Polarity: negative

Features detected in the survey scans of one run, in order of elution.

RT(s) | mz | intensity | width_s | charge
1079 | 452.732 | 3.1e1 | 8 | -
1079 | 648.652 | 3.0e1 | 4 | -
1079 | 459.743 | 2.2e1 | 3 | -
1079 | 118.947 | 1.6e1 | 6 | -
1079 | 726.588 | 4.4e1 | 4 | -
1079 | 527.704 | 4.2e1 | 6 | -
1079 | 800.569 | 3.8e1 | 3 | -
1079 | 230.875 | 2.1e1 | 5 | -
1079 | 536.723 | 1.5e1 | 4 | -
1080 | 599.712 | 3.6e1 | 8 | -
1080 | 264.866 | 3.1e1 | 5 | -
1080 | 693.618 | 2.5e1 | 4 | -
1080 | 670.617 | 2.3e1 | 5 | -
1080 | 874.515 | 2.2e1 | 4 | -
1080 | 624.652 | 1.7e1 | 3 | -
1080 | 539.720 | 4.9e1 | 5 | -
1080 | 688.645 | 2.1e1 | 5 | -
1081 | 638.641 | 5.4e1 | 5 | -
1081 | 755.578 | 3.5e1 | 4 | -
1081 | 481.728 | 3.2e1 | 5 | -
1081 | 689.622 | 3.0e1 | 6 | -
1081 | 934.491 | 2.2e1 | 6 | -
1081 | 318.799 | 2.1e1 | 7 | -
1081 | 145.875 | 1.7e1 | 5 | -
1081 | 482.783 | 3.1e1 | 8 | -
1081 | 876.507 | 2.4e1 | 4 | -
1082 | 424.788 | 5.8e1 | 11 | -
1082 | 656.676 | 4.6e1 | 3 | -
1082 | 467.765 | 4.4e1 | 5 | -
1082 | 761.586 | 4.4e1 | 4 | -
1082 | 629.658 | 2.7e1 | 5 | -
1082 | 100.933 | 2.5e1 | 5 | -
1082 | 291.801 | 2.1e1 | 5 | -
1082 | 760.566 | 1.9e1 | 5 | -
1082 | 818.559 | 1.9e1 | 4 | -
1082 | 506.719 | 1.6e1 | 5 | -
1082 | 117.934 | 1.6e1 | 10 | -
1082 | 451.795 | 3.2e1 | 4 | -
1082 | 378.793 | 2.1e1 | 3 | -
1083 | 554.720 | 5.9e1 | 8 | -
1083 | 261.875 | 2.8e1 | 12 | -
1083 | 146.888 | 2.1e1 | 4 | -
1083 | 815.545 | 1.6e1 | 6 | -
1083 | 751.594 | 1.1e1 | 4 | -
1083 | 290.800 | 3.1e1 | 8 | -
1083 | 790.551 | 2.8e1 | 5 | -
1084 | 455.796 | 2.7e1 | 5 | -
1084 | 436.737 | 2.3e1 | 5 | -
1084 | 289.798 | 1.9e1 | 3 | -
1084 | 691.600 | 1.3e1 | 5 | -
1084 | 353.850 | 1.3e1 | 4 | -
1084 | 100.937 | 2.4e1 | 10 | -
1084 | 186.883 | 1.7e1 | 4 | -
1084 | 562.689 | 1.3e1 | 4 | -
1085 | 714.645 | 2.1e1 | 4 | -
1085 | 802.570 | 1.5e1 | 5 | -
1085 | 704.640 | 1.3e1 | 3 | -
1085 | 421.790 | 3.1e1 | 4 | -
1085 | 557.702 | 2.0e1 | 4 | -
1086 | 379.782 | 3.2e1 | 5 | -
1086 | 319.801 | 2.7e1 | 3 | -
1086 | 639.658 | 2.1e1 | 4 | -
1086 | 584.697 | 1.6e1 | 4 | -
1086 | 115.924 | 1.3e1 | 5 | -
1086 | 326.832 | 1.1e1 | 3 | -
1086 | 528.681 | 8.1e0 | 3 | -
1086 | 788.559 | 2.5e1 | 4 | -
1086 | 572.702 | 2.3e1 | 4 | -
1086 | 101.941 | 1.9e1 | 6 | -
1086 | 377.806 | 1.6e1 | 3 | -
1087 | 494.720 | 1.9e1 | 4 | -
1087 | 542.716 | 1.7e1 | 6 | -
1087 | 699.635 | 1.5e1 | 3 | -
1087 | 171.876 | 1.5e1 | 3 | -
1087 | 191.929 | 1.0e1 | 4 | -
1087 | 506.727 | 9.4e0 | 3 | -
1087 | 100.955 | 1.5e1 | 5 | -
1088 | 162.986 | 1.3e1 | 8 | -
1089 | 334.789 | 4.4e1 | 12 | -
1089 | 364.795 | 3.8e1 | 9 | -
1089 | 183.019 | 1.9e1 | 6 | -
1089 | 172.881 | 1.2e1 | 5 | -
1089 | 178.983 | 9.4e0 | 6 | -
1089 | 406.716 | 7.7e0 | 4 | -
1089 | 673.583 | 1.0e1 | 4 | -
1090 | 152.899 | 3.2e1 | 4 | -
1090 | 773.556 | 8.1e0 | 4 | -
1090 | 116.928 | 2.3e1 | 9 | -
1091 | 150.919 | 1.0e1 | 4 | -
1091 | 369.755 | 1.0e1 | 6 | -
1091 | 186.880 | 1.7e1 | 2 | -
1091 | 294.835 | 1.6e1 | 4 | -
1091 | 434.719 | 8.5e0 | 4 | -
1091 | 449.731 | 7.1e0 | 5 | -
1092 | 480.713 | 1.9e1 | 5 | -
1092 | 581.656 | 1.0e1 | 9 | -
1092 | 336.861 | 3.5e1 | 7 | -
1092 | 335.797 | 2.0e1 | 5 | -
1093 | 536.733 | 5.1e0 | 5 | -
1093 | 644.632 | 1.3e1 | 3 | -
1094 | 759.580 | 1.1e1 | 6 | -
1094 | 452.726 | 6.8e0 | 4 | -
1094 | 586.757 | 6.1e0 | 4 | -
1094 | 172.875 | 1.5e1 | 7 | -
1094 | 805.543 | 8.1e0 | 3 | -
1095 | 424.791 | 2.5e1 | 3 | -
1095 | 673.653 | 1.3e1 | 4 | -
1095 | 101.942 | 1.5e1 | 8 | -
1095 | 457.753 | 1.0e1 | 4 | -
1095 | 128.928 | 8.1e0 | 5 | -
1095 | 115.924 | 7.1e0 | 5 | -
1096 | 340.834 | 1.4e1 | 4 | -
1096 | 640.651 | 9.1e0 | 4 | -
1096 | 469.775 | 2.3e1 | 4 | -
1097 | 116.932 | 1.7e1 | 4 | -
1097 | 699.633 | 8.1e0 | 4 | -
1097 | 526.702 | 7.1e0 | 6 | -
1097 | 613.686 | 1.1e1 | 5 | -
1097 | 609.648 | 9.5e0 | 3 | -
1097 | 380.813 | 5.1e0 | 5 | -
1098 | 352.846 | 3.3e1 | 4 | -
1098 | 531.719 | 7.1e0 | 4 | -
1098 | 307.861 | 4.7e1 | 4 | -
1098 | 570.707 | 3.5e1 | 3 | -
1098 | 410.759 | 4.1e0 | 5 | -
1099 | 218.872 | 3.7e1 | 6 | -
1099 | 566.715 | 1.3e1 | 3 | -
1099 | 105.934 | 7.1e0 | 5 | -
1100 | 158.896 | 1.3e1 | 3 | -
1100 | 130.892 | 1.0e1 | 3 | -
1100 | 188.941 | 8.7e0 | 3 | -
1100 | 352.854 | 3.6e1 | 7 | -
1100 | 150.917 | 1.1e1 | 6 | -
1101 | 554.698 | 1.3e1 | 5 | -
1101 | 100.938 | 1.3e1 | 9 | -
1101 | 658.633 | 7.1e0 | 5 | -
1101 | 262.863 | 3.5e1 | 3 | -
1102 | 484.760 | 6.1e0 | 3 | -
1102 | 116.930 | 1.9e1 | 7 | -
1102 | 159.897 | 1.5e1 | 9 | -
1102 | 150.915 | 1.1e1 | 10 | -
1102 | 151.924 | 8.1e0 | 6 | -
1103 | 158.892 | 7.6e0 | 4 | -
1103 | 136.915 | 6.1e0 | 4 | -
1104 | 469.785 | 1.9e1 | 3 | -
1104 | 573.718 | 6.1e0 | 6 | -
1105 | 263.869 | 5.1e1 | 7 | -
1105 | 613.689 | 9.1e0 | 4 | -
1105 | 118.946 | 8.1e0 | 2 | -
1105 | 105.938 | 6.1e0 | 3 | -
1105 | 115.924 | 6.1e0 | 4 | -
1105 | 218.870 | 2.5e1 | 11 | -
1105 | 270.872 | 9.1e0 | 5 | -
1106 | 159.892 | 1.2e1 | 7 | -
1106 | 104.931 | 7.5e0 | 6 | -
1106 | 165.906 | 5.1e0 | 5 | -
1106 | 453.786 | 1.7e1 | 5 | -
1107 | 130.893 | 9.1e0 | 3 | -
1107 | 115.919 | 5.1e0 | 4 | -
1107 | 574.692 | 5.1e0 | 6 | -
1107 | 186.881 | 6.1e0 | 4 | -
1108 | 178.978 | 1.5e1 | 6 | -
1108 | 116.931 | 1.2e1 | 5 | -
1108 | 156.898 | 9.2e0 | 5 | -
1109 | 375.793 | 5.1e0 | 2 | -
1109 | 322.832 | 5.1e0 | 5 | -
1109 | 160.897 | 1.3e1 | 6 | -
1110 | 263.864 | 3.7e1 | 4 | -
1110 | 294.828 | 9.1e0 | 3 | -
1110 | 576.653 | 4.1e0 | 5 | -
1110 | 174.880 | 2.2e1 | 9 | -
1110 | 424.771 | 1.3e1 | 4 | -
1110 | 556.677 | 7.1e0 | 3 | -
1111 | 103.921 | 1.7e1 | 3 | -
1111 | 615.719 | 7.2e0 | 4 | -
1111 | 435.731 | 6.1e0 | 5 | -
1111 | 132.875 | 6.1e0 | 9 | -
1111 | 142.896 | 5.1e0 | 4 | -
1112 | 377.792 | 6.1e0 | 4 | -
1112 | 607.637 | 5.1e0 | 4 | -
1112 | 336.865 | 1.3e1 | 7 | -
1112 | 118.992 | 8.1e0 | 4 | -
1112 | 644.582 | 5.1e0 | 4 | -
1113 | 162.895 | 2.0e1 | 18 | -
1113 | 115.918 | 5.1e0 | 5 | -
1113 | 129.939 | 5.1e0 | 5 | -
1114 | 162.890 | 1.4e1 | 6 | -
1114 | 150.914 | 9.1e0 | 5 | -
1114 | 215.862 | 7.3e0 | 3 | -
1114 | 100.935 | 6.2e0 | 4 | -
1114 | 136.868 | 4.1e0 | 4 | -
1114 | 134.993 | 1.3e1 | 11 | -
1114 | 156.895 | 9.2e0 | 8 | -
1114 | 261.861 | 6.1e0 | 4 | -
1115 | 206.975 | 1.7e1 | 6 | -
1115 | 570.697 | 1.4e1 | 5 | -
1115 | 217.865 | 3.1e1 | 7 | -
1115 | 145.934 | 1.6e1 | 16 | -
1115 | 116.929 | 1.5e1 | 8 | -
1116 | 117.938 | 8.8e0 | 3 | -
